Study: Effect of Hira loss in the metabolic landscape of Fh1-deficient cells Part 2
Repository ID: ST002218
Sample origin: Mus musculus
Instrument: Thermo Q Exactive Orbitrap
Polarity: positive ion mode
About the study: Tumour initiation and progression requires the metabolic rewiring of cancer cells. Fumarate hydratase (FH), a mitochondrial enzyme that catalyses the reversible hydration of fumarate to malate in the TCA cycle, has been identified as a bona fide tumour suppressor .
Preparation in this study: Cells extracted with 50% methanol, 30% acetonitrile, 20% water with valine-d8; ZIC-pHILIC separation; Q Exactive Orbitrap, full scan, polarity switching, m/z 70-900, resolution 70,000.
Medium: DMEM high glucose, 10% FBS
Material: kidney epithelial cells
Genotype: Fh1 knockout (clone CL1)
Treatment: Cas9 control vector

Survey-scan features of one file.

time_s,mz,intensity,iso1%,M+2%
295,104.053,1.3e7,5,5
295,445.165,3.7e6,-,-
295,104.071,2.2e6,-,-
295,250.051,1.5e6,9,-
296,150.058,1.9e8,6,5
296,102.055,2.3e6,5,-
311,104.053,1.8e6,-,-
317,205.097,4.7e7,13,1
317,188.071,3.4e7,12,1
317,159.092,2.3e6,-,-
318,416.185,2.3e6,-,-
320,104.071,3.6e6,-,-
330,83.060,2.5e6,-,-
342,104.071,4.8e6,5,-
342,148.097,1.2e6,7,-
343,72.081,1.4e6,-,-
347,166.107,1.2e6,-,-
348,126.136,4.7e6,-,-
352,194.084,5.5e6,-,-
352,166.107,1.6e6,6,-
353,72.081,1.0e7,-,-
353,171.113,9.7e6,-,-
353,83.060,2.7e6,-,-
359,118.086,1.0e8,6,-
359,126.136,3.0e7,-,-
359,72.081,1.2e7,6,-
361,80.131,5.4e6,-,-
361,83.060,2.8e6,-,-
361,356.218,1.9e6,-,-
363,118.086,1.1e8,0,-
363,72.081,1.2e7,5,-
365,171.113,1.0e7,-,-
365,119.090,5.9e6,3,-
365,159.113,1.4e6,9,-
366,126.136,4.0e7,6,1
366,116.071,1.5e6,-,-
367,80.131,6.5e6,5,-
368,83.060,2.8e6,-,-
370,127.140,2.1e6,14,-
373,170.092,1.9e7,9,-
375,116.071,1.8e7,-,-
375,104.071,3.0e6,-,-
375,173.092,1.7e6,-,-
375,124.087,1.6e6,9,-
390,83.060,2.9e6,-,-
391,116.071,2.0e8,0,1
392,70.065,2.7e6,7,-
394,117.074,1.2e7,2,1
394,327.158,4.3e6,13,-
394,116.067,1.7e6,-,-
394,157.097,1.3e6,10,-
400,104.071,1.9e6,-,-
412,171.113,7.1e6,-,-
429,165.055,1.9e6,-,-
435,333.169,1.7e6,-,-
438,123.044,2.5e6,-,-
438,212.118,1.5e6,-,-
439,122.081,5.9e6,5,10
439,102.128,3.1e6,-,-
439,190.107,1.8e6,-,-
441,128.071,1.5e6,8,-
443,123.044,4.7e6,-,-
443,104.071,3.4e6,5,-
444,234.077,8.1e6,9,6
444,102.128,4.0e6,7,-
444,170.092,2.9e6,-,-
444,163.116,1.5e6,-,-
449,102.128,3.5e6,-,-
454,162.112,2.6e7,8,1
456,165.055,2.9e7,10,-
456,136.076,2.8e7,9,-
456,223.108,1.7e6,-,-
458,182.081,1.5e8,10,-
458,123.044,8.5e6,7,-
458,119.049,4.3e6,-,-
460,147.044,5.1e6,-,-
461,137.079,2.2e6,-,-
461,226.045,1.3e6,15,-
470,146.117,2.1e7,8,-
479,167.048,1.3e6,6,6
482,102.128,1.7e6,-,-
495,554.057,1.5e6,-,-
495,285.046,1.3e6,-,-
497,711.069,1.6e7,13,-
497,497.060,3.0e6,-,-
497,448.050,2.1e6,-,-
497,707.075,1.9e6,-,-
497,552.060,1.8e6,-,-
498,713.066,2.0e7,11,79
498,717.060,8.7e6,7,41
498,709.072,8.0e6,10,-
498,499.057,4.2e6,-,-
498,446.053,3.4e6,-,-
498,338.050,3.3e6,-,-
498,501.054,3.1e6,-,-
498,444.056,3.0e6,-,-
498,340.047,2.5e6,-,-
498,716.060,1.4e6,-,-
498,503.051,1.4e6,-,-
498,553.058,1.3e6,-,-
499,336.053,1.6e6,-,-
505,205.068,6.6e6,6,-
505,239.139,3.3e6,13,-
509,104.071,3.3e6,-,-
510,423.182,1.7e6,-,-
512,175.108,7.7e6,7,1
512,166.053,2.7e6,6,5
513,117.066,1.3e7,5,1
534,315.158,1.7e6,14,6
537,188.103,1.4e7,8,-
541,104.071,8.7e6,-,-
542,190.107,4.1e6,10,-
544,445.165,3.5e6,16,10
544,275.135,3.5e6,11,-
547,193.095,1.2e6,11,-
547,292.096,1.2e6,14,-
548,102.055,6.5e6,-,-
548,250.051,2.3e6,9,7
552,171.113,1.5e7,-,-
552,74.060,1.0e7,-,-
553,194.084,9.5e6,-,-
553,83.060,2.6e6,-,-
553,120.061,1.3e6,-,-
554,121.069,8.3e6,2,-
554,120.061,1.8e6,-,-
554,236.073,1.5e6,-,-
556,212.095,2.0e8,8,4
556,74.060,1.5e7,4,-
557,120.065,2.2e8,0,1
557,102.055,4.1e7,4,-
557,171.113,1.7e7,-,-
557,121.069,1.0e7,1,-
557,83.060,3.6e6,5,-
559,212.106,1.3e6,-,-
561,203.053,1.9e6,-,-
562,234.077,3.4e7,7,-
562,104.071,7.3e6,-,-
562,106.086,6.8e6,4,-
562,172.116,1.4e6,-,-
567,126.022,2.7e6,-,-
568,349.117,6.2e7,12,4
569,147.076,1.7e6,3,-
570,343.153,1.8e6,12,-
572,132.066,3.9e7,6,1
572,110.071,2.3e6,-,-
572,247.140,1.6e6,10,-
574,133.080,1.1e7,-,-
575,104.107,3.7e6,-,-
577,126.022,9.5e7,2,4
577,251.037,5.6e6,-,-
577,167.048,4.4e6,-,-
577,83.060,2.6e6,-,-
578,114.066,2.9e6,-,-
579,132.071,7.1e6,-,-
580,110.071,5.6e6,-,-
580,132.117,2.8e6,-,-
580,132.034,2.5e6,-,-
580,132.062,2.0e6,-,-
580,132.089,1.4e6,-,-
582,156.077,4.0e7,-,-
582,215.070,2.0e6,-,-
583,132.077,1.3e9,4,-
583,90.055,5.3e7,4,-
583,263.146,5.7e6,11,-
583,343.164,5.5e6,-,-
583,258.092,2.2e6,-,-
584,389.179,2.4e7,13,-
584,133.074,1.4e7,4,-
584,114.066,3.9e6,-,-
584,184.073,1.9e6,-,-
585,132.083,4.8e6,-,-
585,132.092,3.4e6,-,-
585,132.085,3.2e6,-,-
587,258.110,8.5e8,9,1
587,132.060,3.0e6,-,-
587,259.107,2.9e6,-,-
587,132.095,1.6e6,-,-
587,284.106,1.5e6,-,-
587,124.999,1.4e6,-,-
587,646.282,1.3e6,-,-
588,515.213,2.6e7,17,3
588,104.107,7.6e6,-,-
588,132.119,2.5e6,-,-
589,83.060,3.0e6,-,-
589,258.128,2.1e6,-,-
589,102.128,1.9e6,-,-
589,258.088,1.4e6,-,-
590,262.102,1.6e6,26,-
592,469.198,4.6e6,21,6
593,156.077,4.7e7,-,-
593,537.195,2.1e6,16,-
593,111.055,1.3e6,-,-
594,129.066,1.7e7,6,-
594,280.092,6.2e6,9,-
594,491.180,1.5e6,-,-
595,110.027,2.7e6,-,-
599,133.080,7.1e6,-,-
600,110.071,8.5e6,6,-
602,156.077,6.3e7,7,-
602,110.027,9.6e6,2,5
603,367.164,3.3e6,14,5
604,147.076,1.3e6,-,-
606,190.107,2.0e6,-,-
606,239.139,1.9e6,16,-
607,315.158,1.2e6,13,-
609,130.050,6.2e7,1,-
609,445.165,1.4e6,22,8
611,234.077,5.7e6,-,-
613,130.050,4.2e8,-,-
613,101.071,7.7e6,-,-
614,169.058,9.2e6,-,-
614,170.058,4.5e6,-,-
614,151.048,1.2e6,-,-
616,130.044,3.4e6,-,-
616,359.168,1.7e6,11,-
617,84.044,2.1e7,5,-
617,130.045,5.1e6,-,-
617,147.084,2.4e6,-,-
617,293.145,2.2e6,-,-
617,147.124,1.8e6,-,-
617,130.090,1.4e6,-,-
617,147.067,1.4e6,-,-
618,101.071,1.3e7,4,-
618,148.073,6.8e6,4,-
619,147.076,9.3e8,6,1
619,130.050,6.9e8,0,1
619,131.053,4.0e7,2,-
619,171.076,3.6e7,7,-
619,358.164,1.1e7,-,-
619,102.055,3.3e6,-,-
622,131.047,2.6e6,-,-
623,130.055,3.2e6,-,-
623,83.060,2.9e6,-,-
623,90.055,2.7e6,-,-
623,147.096,1.4e6,-,-
624,133.061,4.0e6,-,-
624,147.081,3.3e6,-,-
624,79.021,1.7e6,-,-
625,169.058,1.0e7,6,-
627,102.128,1.7e6,-,-
629,90.055,1.6e7,4,-
629,445.165,1.2e6,15,-
632,104.071,1.1e7,6,-
632,301.142,1.4e6,16,-
632,87.044,1.3e6,-,-
632,86.060,1.3e6,-,-
633,146.165,1.8e6,7,-
636,251.069,1.2e7,9,4
637,315.158,1.5e6,14,-
637,118.086,1.5e6,-,-
641,156.077,2.1e7,-,-
641,666.131,7.5e6,25,5
642,423.182,2.9e6,14,8
642,296.116,1.6e6,-,-
643,194.084,7.3e6,-,-
643,76.039,6.1e6,2,-
643,348.070,4.6e6,11,-
643,559.157,3.0e6,19,-
644,212.095,2.2e8,7,5
644,110.071,3.1e6,5,-
646,83.060,2.2e6,-,-
647,106.050,2.5e7,3,1
647,88.039,1.5e6,-,-
648,664.115,1.6e7,25,-
648,332.561,6.4e6,24,-
648,361.182,2.0e6,13,-
648,272.171,1.3e6,-,-
649,190.107,1.9e6,-,-
649,123.055,1.8e6,14,-
649,102.128,1.5e6,-,-
651,519.178,1.3e7,21,8
651,615.174,6.6e6,23,10
651,233.059,1.4e6,4,-
652,308.091,3.1e8,11,4
652,179.048,3.3e6,6,6
654,123.055,1.8e6,-,-
654,227.114,1.7e6,9,-
656,216.063,1.3e7,5,2
656,106.050,3.9e6,-,-
656,523.147,1.6e6,21,-
656,427.151,1.3e6,17,-
657,84.044,5.1e6,6,-
658,148.060,2.2e8,0,1
658,130.050,6.2e7,0,1
658,149.064,1.2e7,2,-
658,102.055,9.3e6,5,-
658,171.076,4.5e6,10,-
658,131.053,3.5e6,12,-
658,83.060,2.3e6,-,-
658,212.087,1.4e6,-,-
659,359.148,1.8e6,-,-
659,123.055,1.5e6,-,-
662,330.073,5.4e6,13,4
662,637.156,1.3e6,-,-
665,176.103,5.6e6,8,-
665,159.076,4.0e6,5,-
665,249.108,1.9e6,-,-
667,83.060,2.1e6,-,-
668,491.157,4.4e6,17,-
669,395.161,1.1e7,16,6
670,184.067,7.9e6,-,-
670,262.050,5.9e6,-,-
670,184.140,2.6e6,-,-
670,427.106,1.8e6,-,-
672,184.087,4.0e6,-,-
672,184.003,2.1e6,-,-
672,831.115,1.3e6,-,-
673,367.139,1.3e8,10,2
673,550.205,7.3e6,21,5
673,185.071,4.8e6,-,-
673,83.060,2.1e6,-,-
673,98.984,1.9e6,-,-
674,184.073,1.3e9,5,1
674,578.227,4.4e6,17,4
674,125.000,3.4e6,-,-
675,134.045,1.3e6,-,-
677,184.065,8.2e6,-,-
677,184.089,2.3e6,-,-
677,184.145,1.6e6,-,-
678,184.094,1.4e6,-,-
679,206.055,3.3e6,-,-
683,360.150,2.1e6,13,-
683,343.123,1.9e6,17,-
684,245.113,6.6e6,10,-
684,428.179,4.1e6,15,4
684,831.112,1.4e6,-,-
685,830.946,1.3e6,86,-
687,365.105,1.7e6,15,-
694,192.032,2.0e6,6,-
695,83.060,1.8e6,-,-
697,173.021,1.5e6,-,-
697,98.984,1.4e6,-,-
698,330.073,1.6e6,12,-
698,489.114,1.4e6,15,-
700,231.097,3.4e6,9,-
702,156.077,2.5e6,-,-
703,146.165,2.0e6,8,-
704,399.144,2.6e7,15,4
704,234.077,9.4e6,8,4
706,273.119,8.5e6,10,-
706,147.076,3.1e6,-,-
706,262.151,1.6e6,-,-
706,484.207,1.4e6,-,-
707,104.071,5.0e6,5,-
708,296.064,4.9e6,8,-
708,519.179,2.6e6,20,10
708,190.107,1.9e6,11,-
709,147.076,3.9e6,6,-
709,276.119,2.1e6,9,-
713,138.055,1.3e6,-,-
714,608.088,8.6e6,22,6
714,212.043,6.8e6,4,-
714,204.087,4.3e6,10,-
714,625.115,2.0e6,20,8
716,104.107,4.2e7,-,-
723,399.144,2.7e6,16,5
724,258.110,8.7e6,-,-
724,130.050,6.6e6,5,-
724,132.077,5.9e6,-,-
726,104.107,1.5e8,0,-
727,105.110,8.4e6,2,-
727,428.036,6.0e6,9,3
728,204.087,2.3e6,-,-
728,83.060,1.6e6,7,-
728,186.076,1.2e6,-,-
729,335.073,5.0e6,9,2
731,416.860,2.4e6,7,-
732,98.984,3.0e6,-,-
732,140.011,1.5e6,-,-
744,617.948,3.1e6,-,-
744,617.822,2.6e6,52,-
744,618.198,2.2e6,-,-
744,706.225,1.7e6,-,-
744,706.368,1.3e6,-,-
746,265.111,2.9e6,12,5
750,618.073,2.9e6,-,-
750,705.939,1.4e6,-,-
756,191.066,1.3e6,-,-
760,706.082,1.8e6,-,-
763,291.130,4.6e7,10,1
763,246.108,2.8e6,8,-
765,584.088,5.4e6,16,4
765,242.642,4.2e6,22,-
765,405.009,3.3e6,10,4
765,422.036,2.2e6,13,-
767,205.155,1.3e6,8,-
770,147.076,5.4e6,6,-
770,258.110,4.3e6,-,-
770,132.077,3.9e6,-,-
770,130.050,2.9e6,4,-
772,327.596,1.4e6,25,-
777,212.095,1.3e8,8,5
777,508.003,2.0e7,12,4
777,194.084,5.3e6,-,-
777,136.062,3.4e6,7,-
780,290.146,3.2e6,11,-
781,375.114,2.9e6,15,-
799,260.020,1.4e6,8,-
800,238.038,2.3e7,7,4
801,613.159,4.7e6,23,9
